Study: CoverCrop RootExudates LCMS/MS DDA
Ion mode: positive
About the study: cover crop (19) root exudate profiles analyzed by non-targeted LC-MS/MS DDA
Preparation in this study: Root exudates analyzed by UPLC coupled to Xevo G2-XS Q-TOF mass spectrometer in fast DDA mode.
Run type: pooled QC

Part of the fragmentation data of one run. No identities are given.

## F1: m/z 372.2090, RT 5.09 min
83.0886 (146)
112.1185 (254)
124.0743 (130)
126.0556 (773)
127.0591 (214)
150.0345 (260)
168.0307 (154)
180.1443 (165)
187.1525 (129)
208.1343 (999)
208.1455 (232)
226.1443 (345)
244.1438 (161)
273.1248 (133)
283.2073 (174)
291.1345 (375)
291.1735 (218)
336.2081 (214)
336.2198 (706)
354.2308 (894)
354.2531 (224)
355.2315 (399)

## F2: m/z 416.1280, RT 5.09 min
111.0434 (12)
111.0523 (19)
139.0378 (10)
149.0236 (732)
150.0287 (38)
157.0499 (100)
167.0352 (117)
189.0591 (11)
207.0654 (999)
208.0697 (72)
265.1085 (112)
266.1073 (18)

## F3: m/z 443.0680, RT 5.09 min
112.1119 (136)
125.0934 (188)
149.0196 (247)
149.0278 (153)
160.9805 (332)
160.9885 (301)
174.1488 (173)
207.0643 (458)
210.9992 (298)
219.0276 (295)
229.0501 (707)
231.0212 (104)
237.0355 (109)
269.0410 (999)
285.1327 (109)
301.1024 (128)
327.0829 (112)
358.2661 (128)
367.0461 (117)
385.0482 (166)
391.1938 (111)
426.2824 (106)

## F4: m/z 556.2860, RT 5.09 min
89.0610 (254)
99.0853 (254)
127.0840 (236)
133.0832 (242)
137.0658 (273)
149.0255 (697)
162.1112 (267)
181.1025 (370)
209.0747 (285)
265.1057 (267)
265.1175 (309)
323.9727 (236)
354.2018 (515)
372.2596 (291)
411.3351 (285)
421.1382 (261)
424.6679 (236)
448.1534 (545)
481.2621 (273)
482.2502 (321)
539.2465 (273)
556.2832 (999)

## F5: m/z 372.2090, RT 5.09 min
103.0429 (77)
108.0853 (92)
126.0518 (257)
126.0591 (240)
208.0731 (89)
208.1352 (999)
226.1452 (232)
227.1488 (77)
244.1573 (93)
245.1624 (178)
254.1232 (83)
256.0876 (87)
274.1264 (79)
290.1347 (141)
291.1428 (267)
291.1887 (112)
318.0891 (118)
336.2196 (525)
354.2169 (131)
354.2319 (236)
355.2280 (102)
355.2440 (88)

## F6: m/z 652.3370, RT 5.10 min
81.0737 (26)
108.0785 (39)
190.1242 (115)
236.1683 (26)
244.0964 (34)
310.1660 (29)
397.2065 (24)
414.1482 (24)
496.2308 (32)
514.2307 (159)
532.2380 (132)
532.2651 (47)
598.3300 (31)
599.3262 (29)
601.0982 (29)
607.2175 (24)
609.2977 (24)
616.3300 (532)
617.3320 (159)
634.3422 (999)
635.3484 (418)
636.3543 (26)

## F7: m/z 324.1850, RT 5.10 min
93.0713 (62)
99.0526 (72)
112.1095 (115)
123.0728 (109)
147.0819 (86)
147.1032 (55)
149.0246 (87)
150.0243 (51)
161.0990 (119)
177.1422 (51)
181.0848 (62)
225.0750 (66)
242.1213 (489)
243.1204 (54)
245.1659 (65)
266.0815 (52)
278.0555 (53)
283.1049 (66)
288.1954 (541)
306.2079 (999)
307.2117 (152)
307.2346 (85)

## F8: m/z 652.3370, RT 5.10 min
108.0805 (51)
108.0874 (66)
144.0689 (20)
190.1233 (144)
208.1282 (18)
266.1232 (41)
370.0874 (25)
403.3664 (27)
411.7170 (17)
514.2157 (30)
514.2311 (67)
515.2272 (39)
532.2424 (160)
533.2435 (23)
550.2438 (24)
595.3011 (18)
598.3191 (36)
616.3322 (454)
617.3369 (146)
634.1827 (18)
634.3453 (999)
635.3524 (212)

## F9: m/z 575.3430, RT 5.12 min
87.0467 (86)
89.0610 (506)
99.0833 (99)
133.0861 (999)
149.0244 (124)
167.0352 (301)
177.1137 (335)
195.1279 (110)
207.0639 (277)
221.1437 (58)
225.0771 (62)
239.1461 (91)
256.0732 (114)
265.1053 (101)
397.3110 (59)
413.0725 (744)
414.0721 (175)
453.1017 (85)
471.1091 (132)
471.1230 (58)
472.1219 (66)
528.1799 (68)

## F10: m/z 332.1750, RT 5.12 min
83.0874 (170)
98.0226 (892)
98.0325 (149)
98.0989 (152)
100.0383 (220)
113.0636 (130)
116.0329 (272)
116.0430 (218)
131.0845 (111)
161.1066 (115)
178.0806 (124)
180.0983 (126)
180.1062 (124)
198.1173 (292)
204.9776 (510)
204.9896 (694)
238.1332 (162)
238.1473 (999)
239.1483 (111)
272.1963 (218)
272.2084 (376)
276.7334 (152)

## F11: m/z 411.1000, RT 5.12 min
72.0832 (97)
87.0454 (135)
100.1127 (97)
109.0703 (145)
114.0929 (155)
124.0349 (128)
149.0155 (201)
149.0245 (306)
149.0336 (201)
157.0503 (743)
171.1196 (109)
197.0408 (660)
207.0655 (516)
215.0883 (318)
215.0969 (221)
216.1017 (91)
237.0716 (999)
237.0807 (434)
291.0714 (100)
340.2306 (206)
340.2457 (110)
353.0887 (168)

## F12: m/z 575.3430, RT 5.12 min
89.0602 (400)
99.0843 (100)
133.0865 (999)
149.0236 (183)
167.0287 (138)
167.0395 (161)
177.1112 (138)
177.1189 (131)
195.1238 (65)
198.0331 (93)
207.0591 (176)
207.0688 (355)
225.0798 (63)
239.1484 (81)
256.0779 (179)
265.1081 (167)
337.0242 (107)
395.0624 (59)
413.0718 (816)
414.0790 (163)
435.1574 (80)
471.1132 (186)
